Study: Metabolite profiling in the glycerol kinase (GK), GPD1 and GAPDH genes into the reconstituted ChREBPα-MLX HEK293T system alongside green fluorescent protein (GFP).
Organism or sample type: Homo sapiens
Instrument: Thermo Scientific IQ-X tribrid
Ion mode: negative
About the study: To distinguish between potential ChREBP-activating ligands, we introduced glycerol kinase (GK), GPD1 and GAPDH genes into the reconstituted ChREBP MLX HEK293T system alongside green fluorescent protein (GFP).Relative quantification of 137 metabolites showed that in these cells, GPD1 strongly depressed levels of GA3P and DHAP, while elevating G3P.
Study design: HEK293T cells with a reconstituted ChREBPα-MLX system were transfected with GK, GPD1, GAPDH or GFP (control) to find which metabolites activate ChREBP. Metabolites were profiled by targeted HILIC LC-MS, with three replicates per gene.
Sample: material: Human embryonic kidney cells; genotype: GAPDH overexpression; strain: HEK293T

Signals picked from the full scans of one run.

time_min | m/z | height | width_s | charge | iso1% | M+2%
1.48 | 96.960 | 2.0e5 | 4 | - | - | -
1.48 | 243.160 | 2.0e5 | 4 | - | - | -
1.48 | 209.154 | 1.9e5 | 4 | - | - | -
1.48 | 160.949 | 1.9e5 | 4 | - | - | -
1.48 | 299.186 | 1.8e5 | 6 | - | - | -
1.48 | 283.155 | 1.7e5 | 6 | - | - | -
1.48 | 285.134 | 1.7e5 | 13 | - | - | -
1.48 | 249.113 | 1.7e5 | 6 | - | - | -
1.48 | 225.113 | 1.6e5 | 21 | - | - | -
1.48 | 135.945 | 1.6e5 | 88 | - | - | -
1.48 | 229.181 | 1.6e5 | 6 | - | - | -
1.48 | 297.134 | 1.6e5 | 12 | - | - | -
1.48 | 122.967 | 1.6e5 | 4 | - | - | -
1.48 | 315.145 | 1.6e5 | 25 | - | - | -
1.48 | 299.150 | 1.6e5 | 22 | - | - | -
1.48 | 283.119 | 1.5e5 | 16 | - | - | -
1.48 | 283.264 | 1.4e5 | 4 | - | - | -
1.48 | 269.176 | 1.4e5 | 4 | - | - | -
1.48 | 191.071 | 1.4e5 | 4 | - | - | -
1.48 | 281.139 | 1.4e5 | 4 | - | - | -
1.48 | 241.072 | 1.4e5 | 4 | - | - | -
1.48 | 269.139 | 1.4e5 | 12 | - | - | -
1.48 | 115.004 | 1.4e5 | 4 | - | - | -
1.48 | 165.055 | 1.3e5 | 4 | - | - | -
1.48 | 313.165 | 1.3e5 | 12 | - | - | -
1.48 | 259.936 | 1.3e5 | 4 | - | - | -
1.48 | 182.931 | 1.3e5 | 4 | - | - | -
1.48 | 309.170 | 1.2e5 | 4 | - | - | -
1.48 | 72.970 | 1.2e5 | 4 | - | - | -
1.48 | 297.170 | 1.1e5 | 4 | - | - | -
1.48 | 313.129 | 1.1e5 | 16 | - | - | -
1.48 | 247.082 | 1.1e5 | 4 | - | - | -
1.48 | 165.019 | 1.1e5 | 15 | - | - | -
1.48 | 287.150 | 1.0e5 | 21 | - | - | -
1.48 | 267.124 | 1.0e5 | 12 | - | - | -
1.48 | 75.009 | 9.9e4 | 4 | - | - | -
1.48 | 197.154 | 9.8e4 | 4 | - | - | -
1.48 | 245.139 | 9.7e4 | 16 | - | - | -
1.48 | 311.150 | 9.6e4 | 4 | - | - | -
1.48 | 95.986 | 9.5e4 | 4 | - | - | -
1.48 | 299.113 | 8.9e4 | 18 | - | - | -
1.48 | 223.097 | 8.4e4 | 10 | - | - | -
1.48 | 271.191 | 8.3e4 | 6 | - | - | -
1.48 | 267.087 | 8.1e4 | 7 | - | - | -
1.48 | 154.915 | 7.9e4 | 4 | - | - | -
1.48 | 137.940 | 7.6e4 | 16 | - | - | -
1.48 | 225.149 | 7.5e4 | 4 | - | - | -
1.48 | 257.176 | 7.0e4 | 7 | - | - | -
1.48 | 327.145 | 7.0e4 | 18 | - | - | -
1.48 | 295.155 | 6.9e4 | 4 | - | - | -
1.48 | 327.218 | 6.9e4 | 4 | - | - | -
1.48 | 325.165 | 6.8e4 | 4 | - | - | -
1.48 | 327.181 | 6.6e4 | 4 | - | - | -
1.48 | 281.103 | 6.5e4 | 12 | - | - | -
1.48 | 118.958 | 6.3e4 | 4 | - | - | -
1.48 | 267.160 | 6.3e4 | 4 | - | - | -
1.48 | 295.118 | 6.3e4 | 10 | - | - | -
1.48 | 285.171 | 6.1e4 | 24 | - | - | -
1.48 | 341.197 | 5.7e4 | 4 | - | - | -
1.48 | 279.123 | 5.7e4 | 4 | - | - | -
1.48 | 231.160 | 5.5e4 | 16 | - | - | -
1.48 | 341.160 | 5.4e4 | 21 | - | - | -
1.48 | 311.113 | 5.4e4 | 12 | - | - | -
1.48 | 265.108 | 5.3e4 | 4 | - | - | -
1.48 | 144.975 | 5.3e4 | 4 | - | - | -
1.48 | 323.150 | 5.1e4 | 7 | - | - | -
1.48 | 287.186 | 5.0e4 | 4 | - | - | -
1.48 | 309.134 | 4.9e4 | 4 | - | - | -
1.48 | 343.176 | 4.7e4 | 27 | - | - | -
1.48 | 325.129 | 4.7e4 | 15 | - | - | -
1.48 | 293.176 | 4.6e4 | 4 | - | - | -
1.48 | 339.145 | 4.4e4 | 12 | - | - | -
1.48 | 154.998 | 4.3e4 | 7 | - | - | -
1.48 | 122.025 | 4.1e4 | 4 | - | - | -
1.48 | 355.176 | 4.0e4 | 21 | - | - | -
1.48 | 353.160 | 3.9e4 | 7 | - | - | -
1.48 | 339.181 | 3.9e4 | 4 | - | - | -
1.48 | 166.957 | 3.9e4 | 4 | - | - | -
1.48 | 311.186 | 3.9e4 | 13 | - | - | -
1.48 | 71.014 | 3.8e4 | 10 | - | - | -
1.48 | 373.187 | 3.7e4 | 25 | - | - | -
1.48 | 251.092 | 3.3e4 | 13 | - | - | -
1.48 | 146.046 | 3.3e4 | 13 | - | - | -
1.48 | 162.982 | 3.3e4 | 27 | - | - | -
1.48 | 369.192 | 3.2e4 | 4 | - | - | -
1.48 | 114.020 | 3.0e4 | 12 | - | - | -
1.48 | 369.155 | 3.0e4 | 7 | - | - | -
1.48 | 385.186 | 2.7e4 | 10 | - | - | -
1.48 | 105.019 | 2.7e4 | 6 | - | - | -
1.48 | 387.202 | 2.6e4 | 12 | - | - | -
1.48 | 329.233 | 2.5e4 | 7 | - | - | -
1.48 | 323.114 | 1.8e4 | 6 | - | - | -
1.50 | 227.129 | 2.0e5 | 12 | 1 | 12 | -
1.50 | 199.134 | 1.8e5 | 7 | - | - | -
1.50 | 211.134 | 1.2e5 | 7 | - | - | -
1.50 | 183.139 | 1.0e5 | 7 | - | - | -
1.50 | 343.212 | 4.1e4 | 16 | - | - | -
1.53 | 178.027 | 1.4e5 | 7 | - | - | -
1.53 | 151.134 | 1.3e5 | 4 | - | - | -
1.53 | 142.051 | 1.0e5 | 6 | - | - | -
1.53 | 211.061 | 9.7e4 | 10 | - | - | -
1.53 | 222.113 | 7.5e4 | 4 | - | - | -
1.53 | 169.123 | 7.4e4 | 10 | - | - | -
1.53 | 195.033 | 3.8e4 | 6 | - | - | -
1.53 | 388.155 | 3.6e4 | 6 | - | - | -
1.53 | 277.129 | 3.3e4 | 12 | - | - | -
1.55 | 169.014 | 1.8e5 | 6 | - | - | -
1.55 | 239.129 | 1.3e5 | 10 | - | - | -
1.55 | 287.223 | 7.7e4 | 9 | - | - | -
1.55 | 125.024 | 7.6e4 | 6 | - | - | -
1.55 | 239.059 | 5.0e4 | 9 | - | - | -
1.55 | 149.108 | 4.4e4 | 7 | - | - | -
1.55 | 225.090 | 3.8e4 | 6 | - | - | -
1.55 | 192.103 | 2.7e4 | 6 | - | - | -
1.55 | 409.236 | 2.5e4 | 7 | - | - | -
1.55 | 127.113 | 2.4e4 | 9 | - | - | -
1.55 | 209.118 | 1.8e4 | 19 | - | - | -
1.58 | 182.046 | 1.9e5 | 6 | - | - | -
1.58 | 722.512 | 1.8e5 | 6 | 1 | 38 | -
1.58 | 748.527 | 1.7e5 | 7 | 1 | 43 | -
1.58 | 197.045 | 1.5e5 | 6 | - | - | -
1.58 | 261.134 | 1.3e5 | 15 | - | - | -
1.58 | 746.512 | 1.3e5 | 6 | - | - | -
1.58 | 101.024 | 1.0e5 | 15 | - | - | -
1.58 | 766.537 | 9.8e4 | 6 | - | - | -
1.58 | 174.059 | 9.6e4 | 9 | - | - | -
1.58 | 178.087 | 8.5e4 | 6 | - | - | -
1.58 | 788.523 | 8.2e4 | 6 | - | - | -
1.58 | 151.007 | 7.2e4 | 6 | - | - | -
1.58 | 259.082 | 6.9e4 | 16 | - | - | -
1.58 | 762.507 | 6.5e4 | 6 | - | - | -
1.58 | 212.075 | 5.5e4 | 9 | - | - | -
1.58 | 395.256 | 5.1e4 | 7 | - | - | -
1.58 | 168.996 | 4.5e4 | 6 | - | - | -
1.58 | 277.165 | 4.1e4 | 6 | - | - | -
1.58 | 299.223 | 3.6e4 | 9 | - | - | -
1.58 | 99.081 | 2.9e4 | 9 | - | - | -
1.58 | 160.911 | 1.3e4 | 37 | - | - | -
1.60 | 186.077 | 2.0e5 | 6 | - | - | -
1.60 | 142.087 | 1.8e5 | 7 | - | - | -
1.60 | 742.538 | 1.6e5 | 7 | 1 | 42 | -
1.60 | 229.072 | 1.5e5 | 9 | - | - | -
1.60 | 269.103 | 1.5e5 | 15 | 1 | 21 | -
1.60 | 301.129 | 1.2e5 | 16 | - | - | -
1.60 | 271.155 | 1.0e5 | 15 | - | - | -
1.60 | 167.108 | 1.0e5 | 13 | - | - | -
1.60 | 205.108 | 1.0e5 | 6 | - | - | -
1.60 | 688.491 | 9.3e4 | 6 | - | - | -
1.60 | 738.507 | 9.2e4 | 6 | - | - | -
1.60 | 359.171 | 9.0e4 | 7 | - | - | -
1.60 | 740.522 | 8.2e4 | 6 | - | - | -
1.60 | 181.123 | 7.0e4 | 6 | - | - | -
1.60 | 195.102 | 6.6e4 | 21 | - | - | -
1.60 | 317.160 | 6.5e4 | 24 | - | - | -
1.60 | 197.118 | 6.3e4 | 10 | - | - | -
1.60 | 583.256 | 6.2e4 | 6 | - | - | -
1.60 | 285.098 | 5.5e4 | 22 | - | - | -
1.60 | 331.176 | 5.5e4 | 19 | - | - | -
1.60 | 297.098 | 5.1e4 | 15 | - | - | -
1.60 | 195.066 | 4.6e4 | 15 | - | - | -
1.60 | 329.124 | 4.4e4 | 15 | - | - | -
1.60 | 209.082 | 4.4e4 | 21 | - | - | -
1.60 | 343.140 | 4.4e4 | 16 | - | - | -
1.60 | 165.041 | 4.3e4 | 6 | - | - | -
1.60 | 91.022 | 4.1e4 | 13 | - | - | -
1.60 | 262.051 | 4.0e4 | 6 | - | - | -
1.60 | 357.155 | 4.0e4 | 13 | - | - | -
1.60 | 165.092 | 3.9e4 | 16 | - | - | -
1.60 | 347.171 | 3.6e4 | 12 | - | - | -
1.60 | 237.077 | 3.5e4 | 16 | - | - | -
1.60 | 217.144 | 3.4e4 | 13 | - | - | -
1.60 | 109.066 | 3.2e4 | 31 | - | - | -
1.60 | 305.124 | 2.7e4 | 22 | - | - | -
1.60 | 118.992 | 2.4e4 | 31 | - | - | -
1.60 | 329.197 | 2.1e4 | 15 | - | - | -
1.60 | 283.082 | 2.1e4 | 10 | - | - | -
1.63 | 167.071 | 1.9e5 | 10 | 1 | 9 | -
1.63 | 257.139 | 1.9e5 | 16 | 1 | 13 | -
1.63 | 175.097 | 1.8e5 | 10 | - | - | -
1.63 | 243.087 | 1.5e5 | 33 | - | - | -
1.63 | 155.108 | 1.5e5 | 10 | - | - | -
1.63 | 201.149 | 1.3e5 | 9 | - | - | -
1.63 | 287.113 | 1.2e5 | 12 | 1 | 13 | -
1.63 | 275.113 | 1.2e5 | 18 | - | - | -
1.63 | 621.303 | 1.1e5 | 6 | - | - | -
1.63 | 209.990 | 1.1e5 | 6 | - | - | -
1.63 | 297.170 | 8.9e4 | 7 | - | - | -
1.63 | 136.892 | 8.1e4 | 13 | - | - | -
1.63 | 205.160 | 7.7e4 | 10 | - | - | -
1.63 | 137.097 | 7.3e4 | 18 | - | - | -
1.63 | 181.087 | 7.0e4 | 13 | - | - | -
1.63 | 203.056 | 6.2e4 | 7 | - | - | -
1.63 | 281.248 | 6.2e4 | 7 | - | - | -
1.63 | 303.145 | 5.7e4 | 19 | - | - | -
1.63 | 261.098 | 5.4e4 | 16 | - | - | -
1.63 | 118.051 | 5.1e4 | 18 | - | - | -
1.63 | 345.155 | 4.8e4 | 12 | - | - | -
1.63 | 155.035 | 4.1e4 | 10 | - | - | -
1.63 | 154.087 | 4.1e4 | 12 | - | - | -
1.63 | 271.082 | 4.0e4 | 15 | - | - | -
1.63 | 235.170 | 3.6e4 | 13 | - | - | -
1.63 | 267.053 | 3.6e4 | 10 | - | - | -
1.63 | 371.171 | 3.3e4 | 22 | - | - | -
1.63 | 355.140 | 3.1e4 | 13 | - | - | -
1.63 | 239.140 | 3.1e4 | 73 | - | - | -
1.63 | 341.124 | 2.7e4 | 9 | - | - | -
1.63 | 333.155 | 2.6e4 | 9 | - | - | -
1.63 | 216.124 | 2.6e4 | 6 | - | - | -
1.63 | 140.072 | 2.2e4 | 65 | - | - | -
1.63 | 319.139 | 1.8e4 | 10 | - | - | -
1.65 | 137.024 | 1.3e5 | 6 | - | - | -
1.65 | 163.076 | 1.2e5 | 7 | - | - | -
1.65 | 233.103 | 1.1e5 | 9 | - | - | -
1.65 | 374.245 | 1.1e5 | 6 | - | - | -
1.65 | 219.124 | 9.6e4 | 7 | - | - | -
1.65 | 285.207 | 9.4e4 | 9 | - | - | -
1.65 | 203.129 | 6.1e4 | 13 | - | - | -
1.65 | 142.100 | 5.5e4 | 10 | - | - | -
1.65 | 139.007 | 5.0e4 | 6 | - | - | -
1.65 | 289.165 | 4.5e4 | 9 | - | - | -
1.65 | 275.086 | 2.1e4 | 70 | - | - | -
1.65 | 223.028 | 1.9e4 | 10 | - | - | -
1.65 | 90.010 | 1.7e4 | 10 | - | - | -
1.68 | 153.092 | 1.7e5 | 9 | - | - | -
1.68 | 663.291 | 1.6e5 | 7 | 1 | 31 | -
1.68 | 197.082 | 1.6e5 | 13 | - | - | -
1.68 | 123.045 | 1.3e5 | 7 | - | - | -
1.68 | 237.124 | 1.0e5 | 82 | - | - | -
1.68 | 429.080 | 9.8e4 | 6 | - | - | -
1.68 | 225.077 | 8.1e4 | 16 | - | - | -
1.68 | 302.107 | 7.2e4 | 9 | - | - | -
1.68 | 149.061 | 5.7e4 | 12 | - | - | -
1.68 | 167.035 | 5.7e4 | 7 | - | - | -
1.68 | 330.203 | 5.7e4 | 7 | - | - | -
1.68 | 569.273 | 5.6e4 | 6 | - | - | -
1.68 | 229.155 | 5.5e4 | 6 | - | - | -
1.68 | 273.088 | 3.9e4 | 6 | - | - | -
1.70 | 844.569 | 8.8e4 | 7 | 1 | 46 | -
1.70 | 125.097 | 8.6e4 | 15 | - | - | -
1.70 | 103.004 | 7.0e4 | 9 | - | - | -
1.70 | 842.554 | 6.3e4 | 6 | - | - | -
1.70 | 170.082 | 3.9e4 | 7 | - | - | -
1.70 | 235.119 | 3.8e4 | 15 | - | - | -
1.70 | 235.145 | 3.5e4 | 6 | - | - | -
1.70 | 245.067 | 3.4e4 | 13 | - | - | -
1.70 | 301.202 | 2.9e4 | 25 | - | - | -
1.70 | 154.051 | 2.7e4 | 19 | - | - | -
1.70 | 832.570 | 2.5e4 | 6 | - | - | -
1.70 | 758.569 | 2.3e4 | 6 | - | - | -
1.70 | 339.181 | 2.1e4 | 9 | - | - | -
1.70 | 330.136 | 2.1e4 | 9 | - | - | -
1.73 | 223.798 | 2.0e5 | 9 | - | - | -
1.73 | 216.830 | 1.7e5 | 9 | - | - | -
1.73 | 134.865 | 1.7e5 | 16 | - | - | -
1.73 | 167.837 | 1.6e5 | 12 | - | - | -
1.73 | 219.864 | 1.6e5 | 6 | - | - | -
1.73 | 221.800 | 1.5e5 | 9 | - | - | -
1.73 | 221.862 | 1.4e5 | 6 | - | - | -
1.73 | 207.865 | 1.1e5 | 7 | - | - | -
1.73 | 171.831 | 1.0e5 | 12 | - | - | -
1.73 | 671.465 | 6.9e4 | 7 | 1 | 55 | -
1.73 | 292.802 | 6.1e4 | 6 | - | - | -
1.73 | 773.544 | 5.8e4 | 7 | 1 | 34 | -
1.73 | 806.554 | 5.7e4 | 7 | 1 | 37 | -
1.73 | 778.560 | 5.6e4 | 9 | - | - | -
1.73 | 136.863 | 5.5e4 | 19 | - | - | -
1.73 | 699.496 | 5.1e4 | 7 | 1 | 66 | -
1.73 | 804.575 | 4.9e4 | 7 | 1 | 57 | -
1.73 | 806.591 | 3.9e4 | 7 | - | - | -
1.73 | 801.575 | 3.9e4 | 7 | - | - | -
1.73 | 286.177 | 3.3e4 | 7 | - | - | -
1.73 | 673.479 | 3.0e4 | 6 | - | - | -
1.73 | 245.176 | 3.0e4 | 15 | - | - | -
1.73 | 697.481 | 2.9e4 | 6 | - | - | -
1.73 | 799.560 | 2.8e4 | 6 | - | - | -
1.73 | 173.829 | 2.8e4 | 10 | - | - | -
1.73 | 227.793 | 2.7e4 | 10 | - | - | -
1.75 | 764.508 | 1.7e5 | 7 | 1 | 42 | -
1.75 | 187.061 | 1.6e5 | 12 | - | - | -
1.75 | 766.522 | 1.4e5 | 7 | 1 | 44 | -
1.75 | 205.108 | 1.4e5 | 7 | - | - | -
1.75 | 790.523 | 1.1e5 | 7 | 1 | 46 | -
1.75 | 225.796 | 1.0e5 | 12 | - | - | -
1.75 | 158.118 | 9.6e4 | 7 | - | - | -
1.75 | 303.765 | 9.3e4 | 7 | - | - | -
1.75 | 294.800 | 8.7e4 | 6 | - | - | -
1.75 | 253.108 | 8.4e4 | 24 | - | - | -
1.75 | 159.030 | 7.6e4 | 6 | - | - | -
1.75 | 301.767 | 7.0e4 | 7 | - | - | -
1.75 | 130.087 | 6.3e4 | 12 | - | - | -
1.75 | 312.731 | 5.5e4 | 7 | - | - | -
1.75 | 141.056 | 5.2e4 | 24 | - | - | -
1.75 | 305.763 | 5.1e4 | 7 | - | - | -
1.75 | 147.045 | 4.7e4 | 6 | - | - | -
1.75 | 296.798 | 4.5e4 | 6 | - | - | -
1.75 | 314.729 | 4.3e4 | 7 | - | - | -
1.75 | 645.449 | 3.8e4 | 7 | - | - | -
1.75 | 730.539 | 3.4e4 | 6 | - | - | -
1.75 | 83.014 | 2.8e4 | 6 | - | - | -
1.75 | 218.828 | 2.6e4 | 7 | - | - | -
1.75 | 310.733 | 2.5e4 | 7 | - | - | -
1.75 | 148.924 | 2.2e4 | 25 | - | - | -
1.75 | 164.072 | 1.5e4 | 38 | - | - | -
1.77 | 231.124 | 2.0e5 | 7 | - | - | -
1.77 | 291.145 | 1.6e5 | 7 | - | - | -
1.77 | 217.072 | 1.3e5 | 18 | - | - | -
1.77 | 738.492 | 1.1e5 | 6 | 1 | 38 | -
1.77 | 115.044 | 1.1e5 | 6 | - | - | -
1.77 | 127.897 | 8.5e4 | 13 | - | - | -
1.77 | 141.092 | 7.5e4 | 19 | - | - | -
1.77 | 83.050 | 6.2e4 | 9 | - | - | -
1.77 | 317.125 | 5.8e4 | 18 | - | - | -
1.77 | 153.056 | 5.7e4 | 22 | - | - | -
1.77 | 123.081 | 5.3e4 | 22 | - | - | -
1.77 | 146.926 | 4.4e4 | 21 | - | - | -
1.77 | 689.476 | 3.5e4 | 6 | - | - | -
1.77 | 635.260 | 3.4e4 | 6 | - | - | -
1.77 | 95.050 | 3.1e4 | 21 | - | - | -
1.77 | 151.076 | 2.9e4 | 30 | - | - | -
1.77 | 121.066 | 2.6e4 | 21 | - | - | -
1.77 | 105.936 | 2.2e4 | 12 | - | - | -
1.77 | 179.108 | 1.9e4 | 10 | - | - | -
1.80 | 211.028 | 1.9e5 | 7 | - | - | -
1.80 | 99.045 | 1.8e5 | 13 | - | - | -
1.80 | 185.045 | 1.1e5 | 12 | - | - | -
1.80 | 172.098 | 9.9e4 | 6 | - | - | -
1.80 | 249.124 | 6.4e4 | 6 | - | - | -
1.80 | 210.044 | 6.2e4 | 6 | - | - | -
1.80 | 137.061 | 4.2e4 | 21 | - | - | -
1.80 | 357.192 | 3.7e4 | 25 | - | - | -
1.80 | 314.171 | 3.7e4 | 7 | - | - | -
1.80 | 139.040 | 1.6e4 | 34 | - | - | -
1.82 | 176.021 | 1.4e5 | 6 | 1 | 21 | 47
1.82 | 464.314 | 7.9e4 | 6 | - | - | -
1.82 | 329.160 | 7.5e4 | 9 | - | - | -
1.82 | 315.181 | 5.8e4 | 21 | - | - | -
1.82 | 391.005 | 4.4e4 | 6 | - | - | -
1.82 | 257.120 | 3.9e4 | 13 | - | - | -
1.82 | 317.197 | 2.4e4 | 9 | - | - | -
1.82 | 244.127 | 2.0e4 | 9 | - | - | -
1.82 | 512.272 | 1.8e4 | 6 | - | - | -
1.82 | 387.202 | 1.6e4 | 6 | - | - | -
1.82 | 244.091 | 1.6e4 | 12 | - | - | -
1.85 | 178.027 | 1.8e5 | 6 | - | - | -
1.85 | 259.155 | 1.7e5 | 7 | 1 | 13 | -
1.85 | 763.560 | 1.5e5 | 6 | 1 | 38 | -
1.85 | 462.299 | 1.4e5 | 6 | - | - | -
1.85 | 161.082 | 1.2e5 | 9 | - | - | -
1.85 | 415.067 | 9.9e4 | 6 | - | - | -
1.85 | 524.278 | 9.5e4 | 7 | - | - | -
1.85 | 257.176 | 6.2e4 | 6 | - | - | -
1.85 | 301.165 | 5.7e4 | 12 | - | - | -
1.85 | 375.031 | 5.5e4 | 6 | - | - | -
1.85 | 129.019 | 5.2e4 | 9 | - | - | -
1.85 | 184.098 | 4.2e4 | 9 | - | - | -
1.85 | 528.309 | 3.8e4 | 6 | - | - | -
1.85 | 128.084 | 3.6e4 | 6 | - | - | -
1.85 | 616.471 | 3.5e4 | 6 | - | - | -
1.85 | 235.082 | 2.7e4 | 7 | - | - | -
1.85 | 207.066 | 2.3e4 | 7 | - | - | -
1.85 | 141.019 | 2.1e4 | 15 | - | - | -
1.85 | 136.892 | 1.8e4 | 27 | - | - | -
1.85 | 200.093 | 1.8e4 | 7 | - | - | -
1.85 | 189.040 | 1.7e4 | 12 | - | - | -
1.85 | 205.160 | 1.7e4 | 60 | - | - | -
1.85 | 293.160 | 1.6e4 | 6 | - | - | -
1.85 | 148.040 | 1.6e4 | 13 | - | - | -
1.85 | 303.181 | 1.5e4 | 12 | - | - | -
1.85 | 256.236 | 1.3e4 | 67 | - | - | -
1.87 | 480.309 | 2.0e5 | 7 | 1 | 26 | -
1.87 | 500.278 | 1.9e5 | 7 | 1 | 30 | -
1.87 | 83.991 | 1.5e5 | 6 | - | - | -
1.87 | 250.072 | 1.4e5 | 10 | - | - | -
1.87 | 152.986 | 1.3e5 | 6 | - | - | -
1.87 | 158.046 | 1.2e5 | 9 | - | - | -
1.87 | 761.545 | 9.2e4 | 6 | 1 | 44 | -
1.87 | 137.028 | 7.8e4 | 9 | - | - | -
1.87 | 219.124 | 7.4e4 | 6 | - | - | -
1.87 | 241.125 | 6.7e4 | 6 | - | - | -
1.87 | 206.082 | 5.8e4 | 16 | - | - | -
1.87 | 150.056 | 4.0e4 | 6 | - | - | -
1.87 | 735.529 | 3.9e4 | 6 | - | - | -
1.87 | 183.033 | 3.5e4 | 7 | - | - | -
1.87 | 103.040 | 2.6e4 | 31 | - | - | -
1.90 | 113.061 | 1.9e5 | 16 | 1 | 5 | -
1.90 | 184.061 | 1.5e5 | 9 | - | - | -
1.90 | 74.025 | 1.0e5 | 10 | - | - | -
1.90 | 275.104 | 9.1e4 | 7 | - | - | -
1.90 | 103.004 | 8.5e4 | 7 | - | - | -
1.90 | 300.156 | 6.8e4 | 7 | - | - | -
1.90 | 94.982 | 1.4e4 | 9 | - | - | -
1.92 | 113.024 | 9.7e4 | 9 | - | - | -
1.92 | 124.991 | 7.8e4 | 6 | - | - | -
1.92 | 149.028 | 6.0e4 | 6 | - | - | -
1.92 | 145.087 | 5.7e4 | 6 | - | - | -
1.95 | 128.018 | 1.9e5 | 7 | - | - | -
1.95 | 98.061 | 9.9e4 | 4 | - | - | -
1.95 | 189.077 | 9.8e4 | 43 | - | - | -
1.95 | 245.139 | 9.5e4 | 19 | - | - | -
1.95 | 144.103 | 9.2e4 | 4 | - | - | -
